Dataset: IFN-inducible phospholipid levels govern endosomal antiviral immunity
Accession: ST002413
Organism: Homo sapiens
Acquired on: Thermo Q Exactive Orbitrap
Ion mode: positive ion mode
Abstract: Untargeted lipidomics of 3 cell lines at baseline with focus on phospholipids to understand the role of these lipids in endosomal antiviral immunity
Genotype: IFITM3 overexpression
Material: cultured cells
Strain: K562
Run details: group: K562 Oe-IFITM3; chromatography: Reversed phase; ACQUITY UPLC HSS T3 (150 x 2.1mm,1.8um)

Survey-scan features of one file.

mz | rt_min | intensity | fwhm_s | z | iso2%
420.3319 | 6.69 | 4.3e4 | 80 | 1 | -
461.3584 | 6.69 | 3.3e4 | 13 | 1 | -
141.1331 | 6.69 | 1.6e4 | 12 | - | -
249.2484 | 6.69 | 1.6e4 | 7 | - | -
541.4688 | 6.69 | 1.3e4 | 5 | - | -
680.4841 | 6.69 | 7.5e3 | 45 | - | -
167.1068 | 6.69 | 7.1e3 | 15 | - | -
218.1906 | 6.69 | 6.5e3 | 12 | - | -
273.1671 | 6.69 | 6.5e3 | 7 | - | -
348.3666 | 6.69 | 6.2e3 | 7 | - | -
650.4390 | 6.72 | 3.6e4 | 11 | 1 | -
132.1334 | 6.72 | 2.7e4 | 31 | - | -
247.0039 | 6.72 | 7.6e3 | 24 | - | -
258.2792 | 6.72 | 9.7e4 | 73 | 1 | -
645.4658 | 6.72 | 3.7e4 | 5 | 2 | -
428.3719 | 6.72 | 1.1e4 | 5 | - | -
280.2636 | 6.72 | 9.4e3 | 24 | - | -
790.5575 | 6.72 | 8.7e3 | 13 | - | -
178.1590 | 6.72 | 7.0e3 | 4 | - | -
225.1849 | 6.72 | 6.7e3 | 13 | - | -
504.3903 | 6.75 | 1.4e4 | 9 | - | -
185.1730 | 6.75 | 6.5e3 | 15 | - | -
165.1387 | 6.75 | 6.3e3 | 8 | - | -
623.4526 | 6.75 | 2.7e4 | 7 | 2 | -
171.1380 | 6.75 | 1.6e4 | 665 | - | -
191.1544 | 6.75 | 1.1e4 | 456 | - | -
561.3761 | 6.75 | 1.0e4 | 7 | - | -
469.3521 | 6.75 | 9.7e3 | 4 | - | -
545.4024 | 6.75 | 9.4e3 | 11 | - | -
333.3001 | 6.75 | 8.8e3 | 13 | - | -
285.2254 | 6.75 | 7.7e3 | 11 | - | -
288.2534 | 6.75 | 6.3e3 | 21 | - | -
225.2325 | 6.78 | 1.4e4 | 31 | - | -
399.3261 | 6.78 | 1.1e4 | 17 | - | -
239.9777 | 6.78 | 8.7e3 | 93 | - | -
435.3472 | 6.78 | 7.9e3 | 4 | - | -
417.3365 | 6.78 | 2.3e4 | 9 | - | -
283.2267 | 6.78 | 7.7e3 | 37 | - | -
155.1010 | 6.78 | 7.3e3 | 4 | - | -
302.9446 | 6.78 | 5.8e3 | 11 | - | -
391.3529 | 6.81 | 3.5e4 | 15 | 1 | -
255.2319 | 6.81 | 2.1e4 | 577 | - | -
350.3265 | 6.81 | 1.9e4 | 13 | - | -
195.0878 | 6.81 | 8.2e3 | 80 | - | -
223.1540 | 6.81 | 6.2e3 | 20 | - | -
688.4986 | 6.81 | 3.6e4 | 5 | 1 | -
601.4394 | 6.81 | 2.9e4 | 5 | 2 | -
398.3628 | 6.81 | 2.8e4 | 21 | 1 | -
374.3029 | 6.81 | 8.0e3 | 11 | - | -
182.1653 | 6.81 | 8.0e3 | 20 | - | -
185.0822 | 6.81 | 7.3e3 | 15 | - | -
365.1055 | 6.81 | 6.7e3 | 5 | - | -
129.1105 | 6.81 | 6.4e3 | 24 | - | -
361.3786 | 6.84 | 1.6e4 | 88 | - | -
249.2430 | 6.84 | 1.0e4 | 36 | - | -
517.3506 | 6.84 | 1.3e4 | 13 | - | -
302.9047 | 6.84 | 8.0e3 | 18 | - | -
263.2371 | 6.84 | 7.5e3 | 11 | - | -
340.3938 | 6.84 | 7.2e3 | 15 | - | -
231.1858 | 6.84 | 7.2e3 | 6 | - | -
156.1020 | 6.84 | 7.1e3 | 74 | - | -
141.1854 | 6.84 | 6.0e3 | 17 | - | -
213.1486 | 6.84 | 5.9e3 | 9 | - | -
501.3761 | 6.87 | 3.4e4 | 11 | - | -
579.4265 | 6.87 | 3.2e4 | 5 | 2 | -
537.4474 | 6.87 | 2.0e4 | 8 | - | -
185.2014 | 6.87 | 8.2e3 | 10 | - | -
524.3718 | 6.87 | 5.5e4 | 5 | - | -
127.1280 | 6.87 | 1.3e4 | 18 | - | -
132.1219 | 6.87 | 9.7e3 | 28 | - | -
169.1774 | 6.87 | 8.2e3 | 13 | - | -
214.1802 | 6.87 | 6.7e3 | 9 | - | -
213.1851 | 6.87 | 5.9e3 | 9 | - | -
151.1232 | 6.90 | 7.6e3 | 21 | - | -
171.1128 | 6.90 | 7.0e3 | 5 | - | -
139.0868 | 6.90 | 6.5e3 | 9 | - | -
557.4134 | 6.90 | 3.0e4 | 5 | 2 | -
141.1329 | 6.90 | 1.9e4 | 24 | - | -
450.9365 | 6.90 | 8.2e3 | 16 | - | -
311.2567 | 6.90 | 7.6e3 | 13 | - | -
375.2142 | 6.90 | 7.6e3 | 7 | - | -
221.2112 | 6.90 | 6.8e3 | 16 | - | -
302.9742 | 6.90 | 6.7e3 | 14 | - | -
774.5933 | 6.93 | 2.5e4 | 5 | - | -
156.0788 | 6.93 | 9.5e3 | 92 | - | -
218.1906 | 6.93 | 7.1e3 | 16 | - | -
252.2280 | 6.93 | 6.9e3 | 14 | - | -
167.1068 | 6.93 | 6.6e3 | 14 | - | -
153.1024 | 6.93 | 1.4e4 | 477 | - | -
140.1263 | 6.93 | 1.2e4 | 350 | - | -
141.0911 | 6.93 | 9.1e3 | 8 | - | -
181.0332 | 6.93 | 8.4e3 | 63 | - | -
724.5105 | 6.93 | 7.3e3 | 9 | - | -
154.0976 | 6.93 | 7.0e3 | 16 | - | -
132.1335 | 6.96 | 3.4e4 | 22 | - | -
535.4002 | 6.96 | 2.6e4 | 5 | 2 | -
186.1854 | 6.96 | 6.7e3 | 42 | - | -
457.3499 | 6.96 | 8.7e4 | 9 | - | -
493.4212 | 6.96 | 5.6e4 | 9 | 1 | -
654.3318 | 6.96 | 4.9e4 | 4 | - | -
